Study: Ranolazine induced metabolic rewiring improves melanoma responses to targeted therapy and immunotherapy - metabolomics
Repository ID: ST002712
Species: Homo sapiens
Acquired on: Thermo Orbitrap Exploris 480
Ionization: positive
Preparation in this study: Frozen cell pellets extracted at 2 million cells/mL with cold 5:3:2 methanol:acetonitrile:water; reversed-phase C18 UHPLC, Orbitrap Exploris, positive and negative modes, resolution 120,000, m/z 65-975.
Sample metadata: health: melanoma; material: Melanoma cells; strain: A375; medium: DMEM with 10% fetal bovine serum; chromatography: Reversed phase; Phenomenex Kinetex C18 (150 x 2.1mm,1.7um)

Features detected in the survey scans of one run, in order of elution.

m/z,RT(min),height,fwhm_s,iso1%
183.102,1.85,2.9e5,4,12
113.096,1.85,2.8e5,2,-
171.099,1.85,2.7e5,2,-
353.157,1.85,2.2e5,2,-
169.122,1.85,1.9e5,8,-
157.013,1.85,1.1e5,78,-
318.191,1.85,8.1e4,4,-
253.104,1.85,8.1e4,5,-
331.139,1.85,8.0e4,1,-
348.202,1.85,8.0e4,3,-
281.175,1.85,6.8e4,2,-
209.115,1.85,6.3e4,5,-
149.117,1.85,5.6e4,2,-
273.131,1.85,5.0e4,1,-
202.126,1.85,4.6e4,1,-
295.115,1.85,4.2e5,2,17
73.065,1.85,1.9e5,3,-
123.117,1.85,1.4e5,2,-
102.092,1.85,1.1e5,8,-
380.264,1.85,9.4e4,1,-
112.519,1.85,9.0e4,2,-
327.217,1.85,9.0e4,2,-
157.086,1.85,8.6e4,23,-
362.254,1.85,7.9e4,2,-
291.196,1.85,7.3e4,2,-
337.126,1.85,7.2e4,3,-
204.123,1.85,6.8e4,2,-
214.180,1.85,6.2e4,26,-
278.160,1.85,5.9e4,2,-
311.089,1.85,5.1e4,1,-
383.152,1.85,5.0e4,1,-
156.138,1.85,4.9e4,45,-
245.138,1.86,3.3e5,2,-
169.086,1.86,3.0e5,6,-
345.227,1.86,2.4e5,2,22
285.131,1.86,2.0e5,2,-
257.168,1.86,1.8e5,2,-
227.128,1.86,1.8e5,5,-
216.196,1.86,1.6e5,2,-
199.988,1.86,1.3e5,42,-
253.141,1.86,1.1e5,4,-
209.078,1.86,9.9e4,4,-
195.101,1.86,6.8e4,4,-
243.123,1.86,6.0e4,5,-
311.110,1.86,4.5e4,4,-
255.120,1.86,4.7e5,2,11
155.107,1.86,3.5e5,82,-
232.191,1.86,1.7e5,2,-
215.128,1.86,1.4e5,2,-
187.096,1.86,1.0e5,9,-
270.042,1.86,7.9e4,1,-
174.112,1.86,7.1e4,8,-
186.112,1.86,6.1e4,71,-
273.134,1.86,5.0e4,2,-
301.165,1.86,4.2e4,2,-
184.133,1.87,1.7e5,2,-
341.157,1.87,1.7e5,2,-
411.199,1.87,1.6e5,2,-
202.144,1.87,1.0e5,2,-
283.115,1.87,9.9e4,4,-
323.146,1.87,9.4e4,6,-
283.153,1.87,6.4e4,7,-
281.100,1.87,5.4e4,4,-
315.144,1.87,5.3e4,2,-
223.181,1.87,4.2e4,2,-
194.115,1.87,7.6e5,5,12
235.094,1.87,7.9e4,4,-
325.126,1.87,7.7e4,4,-
367.136,1.87,5.2e4,3,-
137.096,1.87,5.1e4,12,-
258.170,1.87,4.6e4,2,-
355.064,1.88,5.9e5,2,20
100.510,1.88,4.1e5,5,-
111.519,1.88,1.6e5,5,-
197.117,1.88,9.3e4,12,-
114.017,1.88,7.3e4,3,-
283.227,1.88,7.2e4,5,-
169.134,1.88,6.2e4,25,-
406.242,1.88,6.1e4,4,-
91.008,1.88,4.9e4,1,-
246.022,1.88,4.3e4,1,-
90.507,1.88,6.7e5,5,-
309.127,1.88,4.6e5,2,-
111.522,1.88,4.2e5,4,-
184.986,1.88,3.8e5,5,-
115.964,1.88,3.7e5,4,-
448.291,1.88,3.6e5,7,27
156.991,1.88,3.3e5,5,-
89.008,1.88,2.9e5,4,-
91.505,1.88,2.5e5,4,-
139.988,1.88,1.9e5,4,-
158.986,1.88,1.6e5,4,-
186.981,1.88,1.6e5,4,-
117.960,1.88,1.3e5,4,-
153.091,1.88,1.3e5,14,-
213.076,1.88,1.2e5,81,-
207.018,1.88,1.1e5,8,-
441.189,1.88,1.1e5,16,-
213.112,1.88,1.1e5,9,-
265.105,1.88,1.1e5,4,-
